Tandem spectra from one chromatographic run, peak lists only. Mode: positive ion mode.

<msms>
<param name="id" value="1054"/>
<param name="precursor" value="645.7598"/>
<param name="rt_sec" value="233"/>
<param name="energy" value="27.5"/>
<MZ>89.060 91.949 91.954 106.020 146.163 203.009 378.993 523.603 526.535</MZ>
<i>100 70 89 44 48 79 54 51 53</i>
</msms>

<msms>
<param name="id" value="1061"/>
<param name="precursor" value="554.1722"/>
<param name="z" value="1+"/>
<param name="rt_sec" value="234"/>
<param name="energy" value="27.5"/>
<MZ>83.071 89.060 91.950 104.107 154.973 184.075 367.374</MZ>
<i>30 27 48 100 30 58 27</i>
</msms>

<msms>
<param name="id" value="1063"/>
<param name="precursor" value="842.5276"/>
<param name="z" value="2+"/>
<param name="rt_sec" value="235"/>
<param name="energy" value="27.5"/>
<MZ>133.086 146.981 309.280 311.294 352.903 577.739 718.491 754.096</MZ>
<i>100 38 78 78 44 56 55 60</i>
</msms>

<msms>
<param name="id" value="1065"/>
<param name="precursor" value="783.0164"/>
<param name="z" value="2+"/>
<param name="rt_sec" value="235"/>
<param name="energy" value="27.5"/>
<MZ>111.263 118.317 133.086 152.887 161.687 162.462 177.113 184.074 230.849 306.834 309.279 310.283 311.296 477.801 1387.792 1389.857 1553.482</MZ>
<i>10 9 70 12 11 10 20 86 11 14 100 16 31 19 20 18 20</i>
</msms>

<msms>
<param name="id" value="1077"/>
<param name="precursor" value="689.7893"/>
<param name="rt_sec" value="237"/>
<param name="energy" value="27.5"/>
<MZ>89.060 91.949 91.955 93.864 133.086 276.237 300.198 311.294 333.346 363.306 612.644</MZ>
<i>100 45 34 18 39 16 21 48 18 18 24</i>
</msms>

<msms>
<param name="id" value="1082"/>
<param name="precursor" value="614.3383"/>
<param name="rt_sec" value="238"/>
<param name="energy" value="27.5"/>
<MZ>91.952 104.108 126.162 136.969 194.829 264.213 274.275 341.305 487.278 546.357</MZ>
<i>100 71 19 18 17 22 18 22 90 26</i>
</msms>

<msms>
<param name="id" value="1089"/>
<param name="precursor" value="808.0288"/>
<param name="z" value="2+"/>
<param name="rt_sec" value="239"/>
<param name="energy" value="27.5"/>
<MZ>113.522 130.600 133.086 135.242 145.908 182.335 182.750 249.808 254.322 438.752 491.793 551.308</MZ>
<i>53 55 86 55 62 70 62 66 70 81 98 100</i>
</msms>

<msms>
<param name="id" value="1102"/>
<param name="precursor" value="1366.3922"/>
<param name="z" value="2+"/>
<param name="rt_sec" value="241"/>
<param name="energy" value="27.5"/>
<MZ>487.281 488.284 546.355 547.359 1069.722 1070.724</MZ>
<i>70 24 100 37 9 9</i>
</msms>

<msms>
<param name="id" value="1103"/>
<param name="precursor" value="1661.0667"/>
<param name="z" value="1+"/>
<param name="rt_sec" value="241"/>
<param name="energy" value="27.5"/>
<MZ>147.869 174.411 180.994 183.803 326.929 342.635 464.054 487.281 546.357 1105.892 1512.924</MZ>
<i>5 5 6 6 7 8 10 79 100 15 10</i>
</msms>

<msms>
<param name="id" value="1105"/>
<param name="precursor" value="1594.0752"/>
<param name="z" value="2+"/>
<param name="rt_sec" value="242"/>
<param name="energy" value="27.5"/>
<MZ>487.281 488.284 538.388 546.355 547.358 1069.721 1070.724</MZ>
<i>67 19 4 100 36 10 9</i>
</msms>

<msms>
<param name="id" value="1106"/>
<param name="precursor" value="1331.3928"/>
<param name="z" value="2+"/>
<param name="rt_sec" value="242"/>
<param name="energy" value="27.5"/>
<MZ>487.281 488.284 546.355 547.358 1069.720</MZ>
<i>79 12 100 18 9</i>
</msms>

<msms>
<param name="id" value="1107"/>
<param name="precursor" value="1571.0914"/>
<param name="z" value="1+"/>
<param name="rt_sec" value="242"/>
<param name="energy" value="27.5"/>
<MZ>184.074 506.362 524.373</MZ>
<i>53 17 100</i>
</msms>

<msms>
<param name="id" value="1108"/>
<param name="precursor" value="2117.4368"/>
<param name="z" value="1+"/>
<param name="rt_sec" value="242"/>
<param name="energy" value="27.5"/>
<MZ>487.281 488.284 538.391 546.355 547.358 1069.720</MZ>
<i>87 11 5 100 16 10</i>
</msms>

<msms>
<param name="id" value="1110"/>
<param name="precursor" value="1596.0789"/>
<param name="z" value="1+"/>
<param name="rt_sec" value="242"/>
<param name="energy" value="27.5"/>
<MZ>146.982 341.307 487.281 488.284 489.287 490.291 539.392 546.354 547.358 548.360 549.363</MZ>
<i>8 6 100 81 35 9 4 69 72 36 8</i>
</msms>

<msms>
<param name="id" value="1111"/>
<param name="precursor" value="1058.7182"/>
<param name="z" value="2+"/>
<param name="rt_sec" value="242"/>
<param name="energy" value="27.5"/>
<MZ>184.074 223.377 235.361 506.363 524.373 556.372 599.370 861.863 1294.481</MZ>
<i>100 26 23 64 67 36 32 34 43</i>
</msms>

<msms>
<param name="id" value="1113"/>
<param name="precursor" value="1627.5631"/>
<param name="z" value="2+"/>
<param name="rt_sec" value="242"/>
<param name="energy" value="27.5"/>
<MZ>487.281 488.287 546.355 547.360 1069.725 1070.720</MZ>
<i>53 8 100 13 17 7</i>
</msms>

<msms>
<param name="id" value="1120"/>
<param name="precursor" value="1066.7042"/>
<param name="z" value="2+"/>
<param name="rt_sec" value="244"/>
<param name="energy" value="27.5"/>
<MZ>175.298 211.514 263.747 302.615 359.627 487.283 509.926 513.811 543.349 1137.738 1522.048 1538.458</MZ>
<i>41 42 50 47 61 61 62 60 100 69 71 71</i>
</msms>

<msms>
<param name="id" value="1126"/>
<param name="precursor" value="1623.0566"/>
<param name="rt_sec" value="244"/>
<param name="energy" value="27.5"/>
<MZ>135.314 146.982 269.882 487.281 488.288 546.354 547.358 656.219 1596.989</MZ>
<i>6 7 8 100 18 82 20 11 11</i>
</msms>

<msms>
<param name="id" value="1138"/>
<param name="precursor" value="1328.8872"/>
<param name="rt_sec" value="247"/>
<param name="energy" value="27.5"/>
<MZ>91.949 91.955 104.107 157.151 161.837 331.089 487.281 527.220 546.357 625.108 733.103 968.920 1105.183</MZ>
<i>22 22 100 8 8 8 15 9 11 8 8 10 9</i>
</msms>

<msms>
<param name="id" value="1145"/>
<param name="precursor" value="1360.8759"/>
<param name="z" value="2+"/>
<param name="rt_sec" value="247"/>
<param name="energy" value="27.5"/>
<MZ>240.192 333.134 382.736 394.662 428.245 428.537 487.282 546.357 547.361 633.745 758.810 831.029</MZ>
<i>6 8 9 8 11 9 84 100 19 10 10 9</i>
</msms>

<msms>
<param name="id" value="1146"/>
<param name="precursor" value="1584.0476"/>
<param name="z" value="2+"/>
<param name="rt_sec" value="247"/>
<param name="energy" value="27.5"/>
<MZ>281.006 418.256 487.279 488.284 546.356 547.358 548.356 635.598 698.671 754.814 952.795</MZ>
<i>6 7 80 18 100 36 10 8 9 10 10</i>
</msms>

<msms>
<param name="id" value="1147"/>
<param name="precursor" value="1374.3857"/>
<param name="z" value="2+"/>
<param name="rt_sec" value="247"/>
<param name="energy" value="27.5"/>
<MZ>243.494 248.483 280.361 304.294 487.281 488.284 546.357 547.360 2728.423</MZ>
<i>10 8 10 9 70 20 100 31 15</i>
</msms>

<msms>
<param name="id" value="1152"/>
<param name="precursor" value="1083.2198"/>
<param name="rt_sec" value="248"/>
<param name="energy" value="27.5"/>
<MZ>91.947 91.954 104.107 146.983 487.283 513.300 546.356 749.699 1028.250 1069.420</MZ>
<i>12 38 100 11 48 15 19 10 9 12</i>
</msms>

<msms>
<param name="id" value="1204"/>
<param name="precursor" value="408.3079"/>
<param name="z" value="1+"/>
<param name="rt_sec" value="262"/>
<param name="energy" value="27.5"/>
<MZ>79.028 91.953 145.158 185.097 266.172 276.056 314.196 406.179</MZ>
<i>62 100 83 87 87 74 80 84</i>
</msms>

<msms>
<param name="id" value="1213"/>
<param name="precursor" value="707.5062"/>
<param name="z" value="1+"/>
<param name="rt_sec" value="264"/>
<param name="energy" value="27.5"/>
<MZ>91.951 181.051 418.175 707.510</MZ>
<i>36 12 12 100</i>
</msms>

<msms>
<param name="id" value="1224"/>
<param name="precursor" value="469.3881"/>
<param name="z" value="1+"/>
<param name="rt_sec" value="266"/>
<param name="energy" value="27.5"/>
<MZ>80.970 91.948 135.139 234.221 244.848 265.835 395.750 464.562</MZ>
<i>43 100 49 54 53 48 58 48</i>
</msms>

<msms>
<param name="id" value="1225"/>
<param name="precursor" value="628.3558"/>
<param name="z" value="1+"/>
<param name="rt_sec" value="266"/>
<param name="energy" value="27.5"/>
<MZ>91.953 104.107 184.074 335.044 501.297 560.368</MZ>
<i>35 100 51 15 76 20</i>
</msms>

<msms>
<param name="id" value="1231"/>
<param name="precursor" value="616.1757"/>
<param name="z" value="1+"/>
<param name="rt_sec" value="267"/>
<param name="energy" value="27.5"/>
<MZ>78.962 91.954 103.104 163.062 590.892 616.176</MZ>
<i>25 100 27 34 29 80</i>
</msms>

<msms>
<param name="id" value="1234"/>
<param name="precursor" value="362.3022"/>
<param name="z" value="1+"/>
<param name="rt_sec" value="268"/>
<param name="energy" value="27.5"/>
<MZ>64.062 91.950 202.190 203.200 362.304</MZ>
<i>3 9 4 3 100</i>
</msms>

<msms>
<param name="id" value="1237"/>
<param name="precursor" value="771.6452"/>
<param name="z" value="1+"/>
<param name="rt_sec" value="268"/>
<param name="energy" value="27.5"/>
<MZ>89.060 91.952 133.087 184.074 242.025 277.851 521.750 572.047</MZ>
<i>77 100 32 26 28 26 34 27</i>
</msms>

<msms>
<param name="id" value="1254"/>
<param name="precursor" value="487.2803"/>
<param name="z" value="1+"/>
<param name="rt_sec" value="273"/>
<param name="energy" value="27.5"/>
<MZ>55.075 91.949 146.982 156.171 334.292 444.662 487.280</MZ>
<i>30 57 58 37 37 36 100</i>
</msms>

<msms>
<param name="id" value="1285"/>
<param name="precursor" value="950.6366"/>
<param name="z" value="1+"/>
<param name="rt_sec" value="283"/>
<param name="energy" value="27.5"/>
<MZ>89.060 91.949 91.955 133.086 203.107 221.121 259.170 309.279 415.177</MZ>
<i>15 9 5 9 4 4 100 7 5</i>
</msms>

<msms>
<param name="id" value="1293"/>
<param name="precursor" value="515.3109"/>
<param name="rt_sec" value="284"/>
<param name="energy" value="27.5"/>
<MZ>91.953 146.982 167.946 369.337 410.481 515.313</MZ>
<i>52 75 16 38 18 100</i>
</msms>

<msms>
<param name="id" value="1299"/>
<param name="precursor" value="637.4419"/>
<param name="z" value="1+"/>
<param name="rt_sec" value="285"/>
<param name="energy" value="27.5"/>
<MZ>91.949 91.955 130.152 130.879 359.217 369.795 511.937 637.440</MZ>
<i>22 30 14 13 48 15 14 100</i>
</msms>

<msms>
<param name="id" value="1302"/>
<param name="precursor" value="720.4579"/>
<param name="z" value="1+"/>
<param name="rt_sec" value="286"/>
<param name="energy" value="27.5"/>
<MZ>91.949 91.954 136.118 176.013 184.074 184.162 303.959 317.071 389.349 422.383 441.237 459.250 502.291</MZ>
<i>22 11 10 9 29 11 10 10 10 9 16 100 12</i>
</msms>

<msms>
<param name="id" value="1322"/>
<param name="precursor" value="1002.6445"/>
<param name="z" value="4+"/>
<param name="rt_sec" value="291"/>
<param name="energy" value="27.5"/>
<MZ>307.265 309.279 309.308 310.283 333.365 443.536 508.375 513.606 751.492 1107.809 1574.114 3157.530</MZ>
<i>20 100 11 14 14 15 18 17 18 21 21 23</i>
</msms>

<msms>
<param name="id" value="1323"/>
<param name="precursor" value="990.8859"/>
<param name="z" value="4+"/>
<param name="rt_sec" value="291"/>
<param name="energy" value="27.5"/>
<MZ>276.630 283.553 287.592 309.280 556.487 724.667 1646.157 1704.720 1853.616 2193.583 3742.611</MZ>
<i>17 16 18 100 21 21 26 27 25 29 34</i>
</msms>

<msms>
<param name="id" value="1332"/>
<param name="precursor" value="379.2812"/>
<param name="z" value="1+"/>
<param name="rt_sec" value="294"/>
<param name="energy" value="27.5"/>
<MZ>91.949 107.023 144.924 379.283</MZ>
<i>85 23 23 100</i>
</msms>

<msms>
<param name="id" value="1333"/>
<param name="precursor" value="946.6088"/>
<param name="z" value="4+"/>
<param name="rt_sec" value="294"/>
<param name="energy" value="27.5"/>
<MZ>277.316 307.264 309.279 386.975 398.431 399.903 444.510 508.325 821.978 1146.674</MZ>
<i>12 15 100 14 15 19 16 29 20 19</i>
</msms>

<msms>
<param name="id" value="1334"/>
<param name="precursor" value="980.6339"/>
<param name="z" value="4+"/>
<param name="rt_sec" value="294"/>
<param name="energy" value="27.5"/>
<MZ>307.266 309.280 310.285 598.078 819.255 1085.312</MZ>
<i>20 100 17 17 17 17</i>
</msms>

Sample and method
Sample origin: Mus musculus
Instrument: Thermo Q Exactive Orbitrap
Treatment: dimethyl fumarate
Material: blood plasma
Medium: high-fat diet
Sample: chromatography: Reversed phase; Thermo Acclaim C30 (150 x 2.1mm,3um); diet: HFD; sample source: Plasma
Data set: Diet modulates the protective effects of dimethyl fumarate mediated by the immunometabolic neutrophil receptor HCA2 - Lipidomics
